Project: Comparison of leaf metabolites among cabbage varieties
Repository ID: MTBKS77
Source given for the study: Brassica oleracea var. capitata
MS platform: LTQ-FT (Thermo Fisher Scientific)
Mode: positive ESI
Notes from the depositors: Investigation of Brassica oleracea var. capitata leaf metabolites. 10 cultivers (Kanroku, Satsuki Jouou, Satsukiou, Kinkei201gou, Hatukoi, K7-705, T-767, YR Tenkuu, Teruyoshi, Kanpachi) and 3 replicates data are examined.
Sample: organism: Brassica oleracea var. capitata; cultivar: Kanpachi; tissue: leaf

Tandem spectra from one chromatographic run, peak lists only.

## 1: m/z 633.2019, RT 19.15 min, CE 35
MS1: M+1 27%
471.0365	100
309.0360	34
291.1122	12
453.0175	9
308.3733	3
614.6905	2
615.3748	2
504.2254	2
272.8906	1
307.1583	1

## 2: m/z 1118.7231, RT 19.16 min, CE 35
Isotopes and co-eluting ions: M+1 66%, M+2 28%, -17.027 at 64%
1042.6836	100
1101.0314	86
693.8806	66
760.2747	32
620.4150	26

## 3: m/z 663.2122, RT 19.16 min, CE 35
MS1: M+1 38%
338.9994	100
500.9198	84
321.1213	30
482.9213	3
261.1011	3
607.5045	1
303.1396	1

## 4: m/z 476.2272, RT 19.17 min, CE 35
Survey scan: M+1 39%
417.0354	100
221.1389	36

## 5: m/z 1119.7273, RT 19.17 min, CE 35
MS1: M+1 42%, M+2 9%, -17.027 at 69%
1055.2832	100
1104.3127	99
859.3971	29
690.3487	29
894.4943	18

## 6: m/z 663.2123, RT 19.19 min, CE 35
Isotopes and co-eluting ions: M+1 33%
339.0413	100
501.0250	87
321.0659	33
482.7739	3
261.1275	2
194.9519	2
303.1246	1
483.4194	1
630.1026	1

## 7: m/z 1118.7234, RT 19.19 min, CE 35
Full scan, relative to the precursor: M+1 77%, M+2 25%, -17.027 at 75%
675.0090	100
940.9453	72
655.0704	34
1032.5863	16

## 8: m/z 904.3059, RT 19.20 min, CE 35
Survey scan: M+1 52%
468.5023	100
867.9141	86
813.6094	76
486.0268	68
771.4885	51
384.9958	42
549.5609	42
828.4440	37
886.3034	33
471.1390	30

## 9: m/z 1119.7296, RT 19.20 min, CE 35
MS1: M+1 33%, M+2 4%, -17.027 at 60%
1055.3705	100
1080.0695	80
844.5465	29
669.2772	25

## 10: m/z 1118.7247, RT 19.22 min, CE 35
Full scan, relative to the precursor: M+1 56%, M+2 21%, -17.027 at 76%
490.3008	100
1091.4608	46
695.2036	20

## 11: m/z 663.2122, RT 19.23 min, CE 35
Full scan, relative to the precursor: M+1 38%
500.8596	100
339.0219	96
321.1187	26
261.2974	6
482.7051	3
645.3040	3
543.8196	2
227.2613	2
648.8005	2
436.2400	2

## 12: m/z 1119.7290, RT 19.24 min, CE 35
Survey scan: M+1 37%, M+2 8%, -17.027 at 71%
1044.1160	100
644.9685	45
728.5414	22
758.3660	20
1075.7202	15

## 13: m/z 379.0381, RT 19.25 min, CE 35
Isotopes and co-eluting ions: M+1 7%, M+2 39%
310.9615	100
309.9644	35

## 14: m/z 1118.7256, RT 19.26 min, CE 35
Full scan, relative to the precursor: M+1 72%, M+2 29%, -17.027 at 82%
1087.0734	100
1077.4844	43
665.0961	21

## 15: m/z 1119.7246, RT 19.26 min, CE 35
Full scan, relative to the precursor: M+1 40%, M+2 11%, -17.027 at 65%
1103.8633	100
557.3823	60
1022.5737	47
894.5660	41
822.0010	41
811.0105	36
1092.7136	21
1101.5282	19

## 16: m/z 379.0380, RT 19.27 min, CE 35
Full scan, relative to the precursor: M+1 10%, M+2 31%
310.9636	100
310.0692	44

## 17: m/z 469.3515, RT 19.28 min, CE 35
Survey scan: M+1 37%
451.0153	100
258.2794	55
441.7441	51
307.1133	47
452.0500	32
299.2315	32
432.9670	22
340.0246	20
394.1775	17
321.7010	16

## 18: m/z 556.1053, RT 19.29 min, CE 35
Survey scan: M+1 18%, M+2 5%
410.0531	100
162.0233	2

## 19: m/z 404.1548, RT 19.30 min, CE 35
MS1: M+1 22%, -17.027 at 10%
359.9950	100
377.1018	80
342.3832	61
292.3085	59
229.0725	56
190.1436	54
370.3217	52
260.2289	48
269.3353	42
327.6534	32

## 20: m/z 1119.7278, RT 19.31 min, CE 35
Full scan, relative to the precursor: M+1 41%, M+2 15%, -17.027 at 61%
537.2563	100
686.3655	51
1054.9794	34
1101.0671	33
962.6456	30
841.8348	16

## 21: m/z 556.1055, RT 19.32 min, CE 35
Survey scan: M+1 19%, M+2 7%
410.0565	100
162.1161	4

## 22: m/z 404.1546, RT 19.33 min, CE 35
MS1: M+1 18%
386.0410	100
284.3531	54
386.8097	49
235.2962	48
357.9755	45
272.1270	36
394.9135	36
302.3386	35
347.2184	19
307.8136	17

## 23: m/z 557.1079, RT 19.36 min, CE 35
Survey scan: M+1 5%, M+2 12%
411.0338	100
410.1688	34
162.1408	4
163.1479	2

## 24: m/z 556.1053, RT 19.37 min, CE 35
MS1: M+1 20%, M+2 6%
409.9796	100
162.0923	3

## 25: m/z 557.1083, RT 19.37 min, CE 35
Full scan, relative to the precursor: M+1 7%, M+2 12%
411.0021	100
410.0135	26
162.1961	3
163.1671	2
545.2767	1
502.1606	1

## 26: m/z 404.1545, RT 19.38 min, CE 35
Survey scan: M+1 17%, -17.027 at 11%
385.9414	100
308.1710	86
384.8922	80
372.1557	67
225.1208	67
241.7748	65
344.2711	43
345.7230	42
225.8808	13

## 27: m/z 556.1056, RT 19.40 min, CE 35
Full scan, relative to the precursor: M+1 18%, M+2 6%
409.9816	100
162.0740	3

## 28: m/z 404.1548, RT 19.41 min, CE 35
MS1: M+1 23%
386.2283	100
175.1311	91
375.9943	60
359.3629	34
348.1113	29
387.9285	28
363.1366	28
389.8407	27
338.8448	26
375.1364	20

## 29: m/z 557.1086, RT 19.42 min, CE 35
411.0649	100
409.9976	30
434.7213	3
162.1317	3
545.3815	2
472.3048	2
331.9587	1
539.0959	1

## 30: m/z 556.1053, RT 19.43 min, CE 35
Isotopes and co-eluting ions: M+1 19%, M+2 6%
409.9699	100
162.1821	4

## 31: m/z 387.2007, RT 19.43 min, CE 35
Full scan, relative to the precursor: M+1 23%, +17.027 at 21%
207.1481	100
224.9846	43
369.1000	34
189.0636	21
368.3369	16
149.1466	9
341.0833	5
165.1324	5
351.0849	4
135.1219	4

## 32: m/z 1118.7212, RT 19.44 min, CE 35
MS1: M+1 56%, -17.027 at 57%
829.5464	100

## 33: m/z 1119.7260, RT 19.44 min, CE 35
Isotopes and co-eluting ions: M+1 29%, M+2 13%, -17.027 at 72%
1050.8616	100
1095.4572	36
1076.8447	33
847.2571	27
985.1891	20
1101.2212	19
779.1685	18
977.0197	8

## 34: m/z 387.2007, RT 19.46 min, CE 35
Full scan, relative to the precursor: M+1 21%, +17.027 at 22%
207.1848	100
369.0045	41
225.0627	24
189.2410	16
368.1240	12
149.1191	12
161.1261	7
371.0537	5
366.8477	4
162.8871	3

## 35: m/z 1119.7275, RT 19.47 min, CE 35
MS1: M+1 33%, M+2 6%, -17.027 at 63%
1086.9747	100
1078.9626	48
962.5458	47
1019.2959	44
704.3642	33
1091.4816	26
877.2706	20
1023.0717	10
862.4990	8

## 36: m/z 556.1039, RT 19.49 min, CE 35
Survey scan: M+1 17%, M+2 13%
409.9478	100
543.4935	10
539.2708	5
537.3560	5
414.1529	4
463.9471	4
522.1806	3
531.6697	3
509.4294	3
512.7759	3

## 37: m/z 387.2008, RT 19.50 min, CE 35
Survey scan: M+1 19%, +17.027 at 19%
207.1369	100
368.7520	33
225.1023	22
149.1144	12
189.2239	11
367.8382	7
371.1384	4
372.0078	4
333.9855	4
354.0119	4

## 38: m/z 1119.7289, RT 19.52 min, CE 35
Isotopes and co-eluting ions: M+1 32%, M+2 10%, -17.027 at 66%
1014.4387	100
910.2075	95
911.6329	83
726.5509	62
1060.2456	40
515.1340	37
1028.4718	35
1076.4568	31
1086.9777	19

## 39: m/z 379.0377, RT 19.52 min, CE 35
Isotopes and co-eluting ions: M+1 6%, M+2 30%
310.9540	100
309.9926	30

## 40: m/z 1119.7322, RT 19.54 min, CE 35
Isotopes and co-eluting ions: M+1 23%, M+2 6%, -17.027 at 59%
1104.9222	100
1091.5890	83
758.7321	39
1042.6482	32
893.2556	16
1087.5674	15

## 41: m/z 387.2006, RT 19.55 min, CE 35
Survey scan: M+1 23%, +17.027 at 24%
207.1126	100
369.2830	67
371.3151	41
339.0697	41
224.9848	22
189.2007	19
149.1379	17
351.0734	15
135.1631	15
377.9167	15

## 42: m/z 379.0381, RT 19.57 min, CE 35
310.9883	100
310.0052	31

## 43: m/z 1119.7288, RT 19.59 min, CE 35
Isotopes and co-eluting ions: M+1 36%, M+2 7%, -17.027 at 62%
1084.1741	100
1091.2955	96
820.8632	77
1076.2295	44
1069.2451	42
1055.8839	29
795.5356	28
1060.4974	27
736.8458	20
688.0447	18

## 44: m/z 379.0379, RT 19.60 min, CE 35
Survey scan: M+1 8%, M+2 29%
310.9775	100
310.0468	36

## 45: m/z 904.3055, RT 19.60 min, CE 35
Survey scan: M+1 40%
797.4257	100
874.5638	50
403.4765	47
837.5453	46
736.9017	43
803.2694	35
741.7648	33
841.9637	32
478.0823	28
832.2082	28

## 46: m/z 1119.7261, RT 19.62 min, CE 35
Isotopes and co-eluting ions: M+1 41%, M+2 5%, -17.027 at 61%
1100.9912	100
1059.1362	89
1091.9736	83
349.2368	57
796.8585	33
878.3505	19
809.4482	18
810.7485	15

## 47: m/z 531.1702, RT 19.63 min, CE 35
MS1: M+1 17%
207.1189	100
368.9946	100
351.0773	30
175.1331	17
291.0162	7
445.4033	2
512.9941	2
400.1761	1
398.9150	1
333.1267	1

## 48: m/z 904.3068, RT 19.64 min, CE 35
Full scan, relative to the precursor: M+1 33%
837.8638	100
384.1999	88
799.8149	62
754.4401	55
771.5577	51
709.1646	43
573.0779	37
530.6483	13
815.5951	7

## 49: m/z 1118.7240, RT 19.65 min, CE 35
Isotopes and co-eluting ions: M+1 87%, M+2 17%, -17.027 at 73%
1072.9287	100

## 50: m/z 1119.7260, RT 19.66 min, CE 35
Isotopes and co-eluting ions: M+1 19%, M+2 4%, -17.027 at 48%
980.8677	100
382.3136	44
920.3599	40
563.2231	40
888.2227	37
872.0776	32
957.7688	28
776.0588	19
610.5280	19
375.2039	17

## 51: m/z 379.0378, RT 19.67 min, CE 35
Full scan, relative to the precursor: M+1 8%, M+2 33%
310.9403	100
309.9301	32

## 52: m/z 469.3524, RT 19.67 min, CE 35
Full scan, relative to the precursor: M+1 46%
450.9807	100
388.9673	60
413.0480	51
340.1077	47
388.0334	39
308.2134	35
441.9007	32
449.1493	31
280.8468	21
245.0464	17

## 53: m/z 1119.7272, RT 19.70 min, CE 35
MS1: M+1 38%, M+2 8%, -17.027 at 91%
837.7535	100
1024.3896	49
1110.5890	46
1076.9559	42
1102.5227	40
653.3639	28
937.4897	28
975.8890	21
940.3618	17
1083.6130	10

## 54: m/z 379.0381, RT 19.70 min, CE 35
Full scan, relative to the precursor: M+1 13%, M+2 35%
310.9467	100
309.9472	32

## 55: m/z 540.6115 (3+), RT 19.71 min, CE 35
736.2896	100
522.3281	77
411.0643	47
495.1741	47
327.4035	45
523.3994	33
711.3969	32
480.0795	25
526.2269	21
310.2655	21

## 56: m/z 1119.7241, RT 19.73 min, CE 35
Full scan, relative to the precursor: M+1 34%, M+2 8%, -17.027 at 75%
996.0291	100
790.2341	73
1055.2244	48
1033.5363	48
819.7448	43
779.3184	36
434.3717	32
1101.6281	29
579.4010	16

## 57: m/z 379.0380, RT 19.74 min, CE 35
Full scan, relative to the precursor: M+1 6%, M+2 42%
310.9886	100
309.9940	30

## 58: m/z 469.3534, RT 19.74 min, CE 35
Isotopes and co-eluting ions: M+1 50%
451.1814	100
437.6813	52
388.8024	51
207.2089	36
339.3593	29
425.2000	27
179.2090	26
413.0961	26
335.0865	24
408.8443	21

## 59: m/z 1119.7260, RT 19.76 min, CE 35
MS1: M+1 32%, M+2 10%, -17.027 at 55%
983.2229	100
982.6090	65
668.4042	53
1087.6079	39
867.0465	37
754.2050	15
554.1309	12
708.4647	10

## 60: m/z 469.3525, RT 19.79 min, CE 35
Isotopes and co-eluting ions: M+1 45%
340.0050	100
425.2984	34
416.7688	33
387.8723	30
423.0457	30
308.2321	25
452.0761	23
339.0462	23
347.1017	18
294.9206	17
